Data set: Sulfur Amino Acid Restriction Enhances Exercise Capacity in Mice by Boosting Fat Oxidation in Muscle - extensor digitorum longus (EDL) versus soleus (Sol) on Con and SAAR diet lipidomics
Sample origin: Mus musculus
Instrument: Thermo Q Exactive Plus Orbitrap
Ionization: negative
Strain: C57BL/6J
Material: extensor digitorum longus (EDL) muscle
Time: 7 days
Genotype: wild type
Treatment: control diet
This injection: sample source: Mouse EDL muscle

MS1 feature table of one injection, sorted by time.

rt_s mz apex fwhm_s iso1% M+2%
795 720.208 1.5e5 11 - -
796 798.606 9.5e5 19 24 -
796 311.125 6.7e5 7 - -
796 479.374 6.6e5 11 30 -
796 690.508 6.5e5 8 65 -
796 765.221 3.9e5 7 40 -
796 767.519 3.0e5 10 - -
796 939.848 2.9e5 11 75 -
796 763.886 2.7e5 8 - -
796 684.610 2.3e5 14 - -
796 977.794 1.9e5 7 62 -
796 489.301 1.6e5 8 - -
796 780.598 1.5e5 10 - -
797 846.548 1.1e6 11 48 -
797 740.498 7.5e5 10 37 38
797 800.544 6.9e5 11 43 -
797 549.416 6.1e5 11 32 -
797 367.321 4.8e5 10 - -
797 790.515 4.6e5 14 70 51
797 772.491 2.6e5 11 65 -
797 789.631 2.2e5 17 - -
797 815.305 2.2e5 8 49 -
797 693.603 2.2e5 36 - -
797 751.536 2.1e5 15 - -
797 728.523 1.5e5 12 - -
797 525.452 1.4e5 50 - -
799 824.545 8.8e5 12 49 -
799 896.562 8.5e5 11 50 19
799 493.263 7.6e5 10 37 -
799 858.563 6.2e5 21 - -
799 425.364 3.9e5 10 29 -
799 659.512 1.9e5 10 - -
799 776.621 1.9e5 46 - -
799 934.535 1.8e5 12 - -
799 813.833 1.4e5 8 - -
800 519.347 4.4e5 10 36 -
800 611.411 4.2e5 12 53 -
800 579.336 2.8e5 8 - -
800 643.555 2.8e5 11 37 36
800 670.573 1.9e5 7 - -
800 998.648 1.6e5 10 - -
800 899.566 1.6e5 10 - -
800 445.369 1.5e5 29 - -
801 968.578 1.3e6 15 59 -
801 842.496 6.6e5 8 45 -
801 667.600 5.8e5 11 42 -
801 547.509 4.2e5 15 39 -
801 920.560 4.0e5 21 - -
801 761.169 2.4e5 11 51 -
801 932.561 2.1e5 11 - -
803 619.567 1.2e6 14 43 -
803 521.494 4.5e5 12 40 -
803 759.836 2.2e5 10 51 -
803 531.405 1.8e5 14 - -
803 793.625 1.6e5 11 - -
804 970.578 1.5e6 11 60 18
804 749.534 1.2e6 11 47 -
804 223.028 3.0e5 12 - -
804 612.521 1.6e5 7 - -
804 585.503 1.4e5 7 - -
806 874.561 6.4e5 17 46 -
806 813.596 5.3e5 33 - -
806 762.634 4.1e5 15 - -
806 615.442 3.5e5 10 41 -
806 866.533 3.0e5 7 35 -
806 924.550 2.8e5 10 - -
806 611.453 2.1e5 8 - -
806 891.549 2.1e5 10 - -
806 758.534 2.1e5 11 - -
806 754.539 1.8e5 12 - -
807 775.618 4.0e5 42 - -
807 535.436 3.7e5 10 34 -
807 565.556 3.4e5 10 42 -
807 887.745 3.2e5 10 - -
807 757.611 2.5e5 53 44 -
807 890.436 1.7e5 7 - -
807 593.515 1.6e5 17 46 -
807 537.488 1.6e5 15 - -
807 649.578 1.5e5 22 - -
807 285.207 1.4e5 22 - -
808 522.358 7.8e5 10 35 -
808 922.577 3.8e5 12 64 -
808 489.394 2.8e5 8 - -
808 768.555 2.6e5 10 - -
808 721.642 2.0e5 33 62 -
808 583.495 1.4e5 18 - -
810 914.587 1.0e6 15 52 -
810 745.609 7.3e5 17 - -
810 678.982 2.5e5 58 - -
810 601.426 2.5e5 10 - -
810 725.639 2.3e5 18 - -
810 492.325 2.2e5 8 - -
810 739.406 2.1e5 7 - -
810 902.591 1.8e5 10 - -
810 795.538 1.5e5 15 - -
811 655.421 1.4e6 17 42 10
811 220.147 1.2e6 12 12 -
811 578.136 6.7e5 8 36 45
811 449.254 5.3e5 10 24 -
811 802.536 5.0e5 7 73 31
811 438.078 4.6e5 7 22 56
811 892.523 4.4e5 10 61 44
811 662.328 4.0e5 11 29 -
811 414.374 3.7e5 10 - -
811 698.308 3.5e5 21 41 -
811 503.265 2.9e5 8 - -
811 395.244 2.6e5 15 - -
811 581.137 2.2e5 6 - -
811 549.406 1.8e5 7 - -
811 750.306 1.5e5 7 - -
813 662.476 7.0e5 8 44 -
813 593.551 6.6e5 10 36 -
813 639.442 5.3e5 15 50 -
813 677.609 4.2e5 19 55 -
813 822.530 2.5e5 10 - -
814 716.523 1.5e6 14 47 11
814 775.550 1.5e6 10 - -
814 776.548 1.4e6 11 43 -
814 791.262 8.3e5 10 45 -
814 627.442 5.0e5 17 46 -
814 253.217 3.9e5 36 - -
814 707.619 3.7e5 21 - -
814 758.580 3.7e5 8 - -
814 786.302 2.5e5 6 - -
814 784.548 1.9e5 10 - -
814 575.431 1.7e5 14 - -
814 633.583 1.7e5 21 58 -
814 769.646 1.4e5 8 - -
815 789.840 6.9e5 8 53 -
815 793.534 5.8e5 14 60 -
815 545.478 1.6e5 28 - -
815 519.405 1.4e5 14 - -
817 686.309 1.3e6 10 33 49
817 709.431 9.9e5 12 48 -
817 312.291 6.4e5 10 28 -
817 699.725 4.1e5 8 33 -
817 516.288 4.1e5 10 - -
817 640.304 3.9e5 11 - -
817 700.906 3.2e5 8 32 -
817 680.317 2.6e5 8 - -
817 496.282 2.2e5 7 - -
817 340.203 1.6e5 8 - -
817 944.602 1.6e5 18 - -
818 718.482 1.2e6 12 40 -
818 676.280 9.6e5 8 30 30
818 703.299 8.7e5 10 28 -
818 383.353 8.0e5 14 26 -
818 649.614 5.0e5 14 50 -
818 769.501 3.2e5 14 - -
818 661.506 2.7e5 10 51 -
818 476.275 2.6e5 8 - -
818 453.394 2.4e5 12 - -
819 832.547 8.6e5 12 48 -
819 563.541 8.5e5 11 37 -
819 439.379 5.6e5 8 30 -
819 757.646 5.0e5 11 47 -
819 284.259 4.2e5 11 - -
819 309.101 2.2e5 8 - -
819 805.607 2.1e5 6 - -
819 733.600 2.0e5 10 - -
819 579.393 2.0e5 32 - -
819 886.503 1.4e5 7 - -
819 965.761 1.4e5 7 - -
821 859.588 1.5e6 8 - -
821 839.619 6.4e5 7 - -
821 734.311 5.2e5 10 29 -
821 880.605 3.8e5 8 49 -
821 849.502 2.5e5 6 - -
821 439.358 1.9e5 12 - -
821 708.622 1.7e5 22 - -
822 834.529 1.4e6 8 54 -
822 407.389 8.6e5 8 28 -
822 395.389 7.7e5 61 28 -
822 532.379 4.7e5 10 38 -
822 507.324 4.6e5 7 - -
822 898.576 3.5e5 12 55 -
822 426.337 2.6e5 6 - -
822 774.639 2.1e5 6 - -
822 814.600 2.0e5 12 - -
824 715.493 9.2e5 8 57 -
824 785.805 6.9e5 14 - -
824 533.421 4.3e5 8 32 -
824 467.446 2.7e5 11 29 -
824 326.270 2.3e5 7 - -
824 509.294 2.1e5 6 - -
824 326.187 2.1e5 28 - -
824 559.437 2.0e5 10 - -
824 982.653 2.0e5 7 75 -
824 568.495 1.8e5 10 - -
824 748.549 1.4e5 4 63 -
825 946.578 1.5e6 8 54 18
825 577.447 1.4e6 10 35 9
825 787.225 7.3e5 7 27 -
825 842.532 6.2e5 7 - -
825 679.625 6.2e5 11 41 -
825 952.581 3.9e5 10 40 -
825 868.551 2.6e5 10 30 -
825 694.482 2.2e5 8 - -
825 446.327 1.9e5 6 - -
825 918.543 1.7e5 11 - -
826 865.386 1.4e6 10 54 -
826 522.358 9.3e5 10 45 -
826 863.741 7.8e5 6 - -
826 768.497 6.3e5 18 - -
826 908.556 3.5e5 10 57 -
828 971.626 2.6e5 10 84 -
828 817.300 1.7e5 10 - -
829 683.594 2.8e5 8 - -
829 801.563 2.1e5 14 - -
829 292.025 1.8e5 8 - -
829 880.568 1.4e5 8 - -
829 763.681 1.4e5 10 - -
831 715.598 1.0e6 8 42 -
831 802.562 8.0e5 15 51 -
831 815.837 4.2e5 12 62 -
831 742.618 3.3e5 6 - -
831 822.564 2.4e5 12 - -
831 894.583 2.0e5 7 - -
831 628.445 2.0e5 14 - -
831 670.481 1.9e5 19 - -
831 659.597 1.8e5 11 - -
831 587.395 1.5e5 8 - -
832 800.524 8.0e5 11 - -
832 607.566 4.8e5 14 56 -
832 837.294 4.4e5 11 - -
832 762.635 4.4e5 14 - -
832 817.321 4.2e5 11 51 -
833 839.804 4.3e5 12 - -
833 792.532 4.0e5 8 - -
833 838.312 2.5e5 10 - -
835 841.352 4.3e5 11 - -
835 341.269 2.6e5 12 - -
835 535.400 1.7e5 6 - -
836 750.509 9.6e5 11 46 -
836 725.640 8.0e5 12 - -
836 425.363 7.9e5 8 26 -
836 699.734 5.0e5 12 - -
836 726.508 4.7e5 11 68 -
836 709.646 4.6e5 12 - -
836 801.527 4.2e5 14 - -
836 983.874 3.7e5 10 - -
836 773.639 3.2e5 12 - -
836 705.642 3.0e5 14 63 -
836 313.294 2.9e5 8 - -
836 787.657 2.6e5 7 - -
836 693.639 2.6e5 12 60 -
836 449.254 2.4e5 7 - -
836 719.653 2.3e5 10 55 -
836 834.566 2.3e5 12 - -
836 791.413 1.9e5 6 - -
836 453.394 1.9e5 7 - -
836 437.342 1.8e5 12 - -
836 793.693 1.7e5 14 - -
837 489.375 1.4e6 6 - -
837 902.591 1.2e6 7 59 16
837 453.097 1.1e6 6 - -
837 824.559 1.0e6 10 68 78
837 696.498 9.7e5 7 39 -
837 720.496 8.4e5 7 - -
837 489.356 8.3e5 7 19 -
837 503.371 7.8e5 6 29 -
837 806.534 7.8e5 7 50 -
837 665.610 7.1e5 7 41 -
837 577.555 6.3e5 12 35 -
837 533.384 6.2e5 7 38 -
837 751.697 6.0e5 17 55 -
837 775.620 5.8e5 14 55 -
837 513.488 5.5e5 10 50 -
837 727.642 5.1e5 25 41 -
837 898.593 5.1e5 11 55 -
837 922.578 4.7e5 10 49 52
837 874.592 4.6e5 8 45 -
837 421.405 4.2e5 10 33 -
837 912.554 3.9e5 7 82 -
837 824.522 3.7e5 10 52 -
837 439.358 3.4e5 7 - -
837 937.605 3.3e5 7 - -
837 649.615 3.3e5 12 46 -
837 647.597 3.2e5 29 48 -
837 487.328 3.0e5 8 - -
837 236.105 3.0e5 10 - -
837 215.092 2.9e5 6 - -
837 465.431 2.6e5 6 - -
837 365.267 2.5e5 6 - -
837 309.173 2.4e5 14 - -
837 242.176 2.3e5 6 - -
837 707.621 1.9e5 14 - -
837 565.519 1.8e5 6 - -
837 721.634 1.8e5 6 - -
837 341.109 1.8e5 10 - -
837 285.207 1.6e5 10 - -
837 819.706 1.5e5 6 - -
837 689.648 1.4e5 10 - -
839 776.518 1.4e6 19 47 -
839 766.540 1.0e6 15 72 -
839 738.581 9.9e5 7 - -
839 716.617 8.8e5 10 - -
839 830.534 8.8e5 6 56 -
839 699.620 7.2e5 8 57 -
839 722.586 5.2e5 15 - -
839 797.603 4.4e5 28 51 -
839 997.866 4.2e5 7 - -
839 848.542 4.1e5 7 - -
839 619.568 2.6e5 7 50 -
839 497.359 2.6e5 6 - -
839 692.323 2.4e5 10 - -
839 844.549 2.2e5 10 - -
839 663.629 2.2e5 19 - -
839 675.628 2.1e5 7 - -
839 665.644 1.7e5 12 - -
839 888.571 1.7e5 8 - -
839 231.087 1.5e5 8 - -
840 763.200 1.4e6 7 - -
840 745.529 6.4e5 6 - -
840 597.327 4.3e5 10 45 -
840 752.274 3.2e5 10 - -
840 593.441 2.6e5 18 - -
840 876.576 2.1e5 12 - -
840 309.101 2.0e5 22 - -
840 754.666 1.7e5 11 - -
840 749.669 1.6e5 10 - -
840 503.410 1.4e5 7 - -
842 327.233 6.1e5 29 33 -
842 533.421 5.9e5 10 40 -
842 223.028 3.7e5 10 - -
842 814.602 3.3e5 26 - -
842 853.579 2.6e5 10 - -
842 825.635 2.4e5 15 - -
842 665.968 1.4e5 19 - -
843 709.430 7.2e5 10 - -
843 865.786 3.6e5 11 - -
843 948.597 3.5e5 12 64 -
843 862.562 1.5e5 7 - -
844 774.636 1.2e6 10 42 -
844 819.573 6.1e5 7 - -
844 825.502 5.3e5 11 - -
844 715.569 5.2e5 10 - -
844 745.407 4.6e5 10 46 -
844 601.427 3.3e5 14 22 -
844 793.627 2.4e5 12 - -
844 863.434 2.1e5 10 - -
844 677.983 1.7e5 17 - -
844 869.560 1.7e5 8 - -
846 703.299 1.4e6 11 - -
846 766.516 1.2e6 12 - -
846 676.279 1.2e6 10 30 23
846 844.513 1.1e6 12 52 -
846 952.582 8.7e5 11 58 41
846 496.282 8.6e5 10 28 -
846 748.329 8.3e5 8 31 -
846 888.619 7.2e5 7 44 -
846 748.618 6.4e5 24 42 -
846 871.622 3.7e5 11 67 -
846 593.587 3.0e5 14 - -
846 991.490 2.9e5 12 - -
846 560.279 2.4e5 6 - -
846 682.286 2.2e5 14 - -
846 460.330 1.7e5 15 - -
847 640.304 1.4e6 10 33 -
847 704.298 1.1e6 10 24 -
847 476.275 8.7e5 11 34 -
847 700.924 7.3e5 12 - -
847 456.270 3.2e5 11 - -
847 540.270 2.7e5 8 - -
847 862.431 2.2e5 10 - -
847 556.301 2.2e5 8 - -
847 405.036 2.2e5 10 - -
847 700.743 2.2e5 12 - -
847 536.294 2.1e5 7 - -
847 501.415 1.8e5 10 - -
849 720.496 1.1e6 11 46 -
849 456.087 7.0e5 10 31 -
849 700.906 6.9e5 12 - -
849 870.600 3.9e5 17 - -
849 561.525 3.7e5 11 - -
849 716.576 2.4e5 8 - -
849 467.410 1.5e5 11 - -
849 609.584 1.5e5 10 - -
850 663.333 3.0e5 11 - -
850 786.568 1.5e5 7 - -
851 718.538 7.4e5 10 36 -
851 553.283 3.3e5 10 37 -
851 768.557 3.0e5 22 - -
851 924.597 2.9e5 8 - -
851 567.512 2.7e5 10 - -
851 803.608 2.4e5 17 - -
851 612.522 2.0e5 10 - -
851 696.630 2.0e5 11 - -
851 742.668 1.4e5 15 - -
853 778.560 5.6e5 10 44 -
853 802.603 2.9e5 7 - -
853 582.511 2.3e5 7 - -
853 769.533 1.8e5 10 - -
853 493.263 1.8e5 7 - -
854 523.310 1.2e6 11 42 12
854 874.581 5.1e5 8 60 -
854 395.353 4.5e5 8 - -
854 501.394 3.0e5 10 51 -
854 701.614 2.4e5 33 - -
854 930.580 1.9e5 10 - -
